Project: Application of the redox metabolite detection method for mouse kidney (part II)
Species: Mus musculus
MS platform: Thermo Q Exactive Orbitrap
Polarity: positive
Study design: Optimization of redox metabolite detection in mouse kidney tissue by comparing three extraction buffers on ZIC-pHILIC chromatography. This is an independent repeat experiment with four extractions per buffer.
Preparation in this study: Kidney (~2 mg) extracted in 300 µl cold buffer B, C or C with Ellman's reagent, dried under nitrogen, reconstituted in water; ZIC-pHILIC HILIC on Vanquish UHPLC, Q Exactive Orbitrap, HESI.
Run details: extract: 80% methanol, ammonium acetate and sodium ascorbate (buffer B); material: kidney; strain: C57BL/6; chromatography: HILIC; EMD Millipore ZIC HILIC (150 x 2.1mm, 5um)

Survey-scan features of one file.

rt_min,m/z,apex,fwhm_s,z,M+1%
7.47,156.077,1.1e5,43,-,-
7.47,171.099,1.1e5,27,-,-
7.47,186.160,1.0e5,82,-,-
7.47,270.217,7.8e4,73,-,-
7.47,506.348,6.8e4,15,-,-
7.49,155.043,8.7e5,18,-,-
7.49,323.039,5.0e5,16,-,-
7.49,119.049,4.0e5,22,-,-
7.49,226.045,3.8e5,16,-,-
7.49,250.051,3.8e5,19,-,-
7.49,174.085,3.0e5,13,-,-
7.49,216.123,2.9e5,39,-,-
7.49,116.037,2.6e5,16,-,-
7.49,210.089,2.4e5,18,-,-
7.49,236.014,2.1e5,21,-,-
7.49,175.126,2.1e5,27,-,-
7.49,203.139,1.8e5,18,-,-
7.49,277.175,1.7e5,21,-,-
7.49,219.019,1.6e5,18,-,-
7.49,116.079,1.6e5,13,-,-
7.49,466.157,1.2e5,15,-,-
7.49,379.121,1.1e5,18,-,-
7.49,279.031,9.0e4,12,-,-
7.49,121.966,8.3e4,77,-,-
7.49,73.065,7.9e4,16,-,-
7.49,130.067,7.3e4,15,-,-
7.49,127.075,7.1e4,25,-,-
7.49,361.366,7.0e4,15,-,-
7.49,438.379,7.0e4,18,-,-
7.52,153.041,9.4e5,18,-,-
7.52,329.005,9.1e5,399,-,-
7.52,211.105,7.6e5,15,1,10
7.52,227.079,3.1e5,15,-,-
7.52,273.217,2.8e5,18,-,-
7.52,158.096,2.0e5,96,-,-
7.52,191.105,1.5e5,21,-,-
7.52,220.037,1.2e5,13,-,-
7.52,128.107,1.1e5,88,-,-
7.52,134.081,9.5e4,22,-,-
7.52,221.017,8.6e4,7,-,-
7.52,91.054,8.4e4,10,-,-
7.52,208.191,7.7e4,74,-,-
7.52,318.166,7.0e4,28,-,-
7.52,137.060,6.8e4,15,-,-
7.52,117.102,6.7e4,16,-,-
7.54,330.141,6.3e5,22,-,-
7.54,147.044,4.0e5,22,-,-
7.54,293.135,2.6e5,21,-,-
7.54,115.123,2.4e5,53,-,-
7.54,145.100,2.4e5,21,-,-
7.54,213.123,2.1e5,30,-,-
7.54,152.071,1.2e5,21,-,-
7.54,314.171,1.2e5,16,-,-
7.54,328.198,9.8e4,16,-,-
7.54,232.043,9.7e4,22,-,-
7.54,442.179,8.9e4,15,-,-
7.54,383.192,8.8e4,24,-,-
7.57,175.058,8.8e5,13,-,-
7.57,241.154,7.8e5,19,1,12
7.57,334.186,6.4e5,16,-,-
7.57,218.113,3.3e5,19,-,-
7.57,402.169,2.8e5,18,1,31
7.57,188.176,1.9e5,93,-,-
7.57,233.149,1.4e5,19,-,-
7.57,248.027,9.7e4,15,-,-
7.57,115.964,9.1e4,12,-,-
7.57,126.091,8.0e4,22,-,-
7.57,121.065,7.9e4,25,-,-
7.57,374.063,7.3e4,13,-,-
7.57,303.163,7.2e4,12,-,-
7.57,188.103,7.1e4,16,-,-
7.57,252.997,6.3e4,7,-,-
7.59,214.118,7.0e5,22,1,10
7.59,243.095,1.4e5,7,-,-
7.59,113.060,7.7e4,80,-,-
7.59,253.115,6.3e4,10,-,-
7.62,241.116,1.5e5,13,-,-
7.62,291.118,1.2e5,18,-,-
7.62,267.137,9.7e4,15,-,-
7.62,178.131,7.8e4,39,-,-
7.62,218.987,7.1e4,12,-,-
7.64,269.149,9.8e5,16,1,18
7.64,122.081,6.0e5,9,-,-
7.64,302.159,5.0e5,18,-,-
7.64,260.160,3.6e5,16,-,-
7.64,118.123,1.1e5,19,-,-
7.64,174.149,9.7e4,18,-,-
7.64,335.189,9.5e4,16,-,-
7.64,262.122,8.7e4,10,-,-
7.64,246.040,8.5e4,10,-,-
7.64,322.131,6.9e4,10,-,-
7.67,135.080,7.7e4,16,-,-
7.67,576.410,7.4e4,27,-,-
7.69,219.134,7.7e5,13,1,9
7.69,314.182,6.3e5,15,-,-
7.69,276.144,6.2e5,16,1,14
7.69,420.198,2.1e5,39,-,-
7.69,240.142,1.2e5,89,-,-
7.69,380.241,1.0e5,82,-,-
7.69,258.133,9.3e4,18,-,-
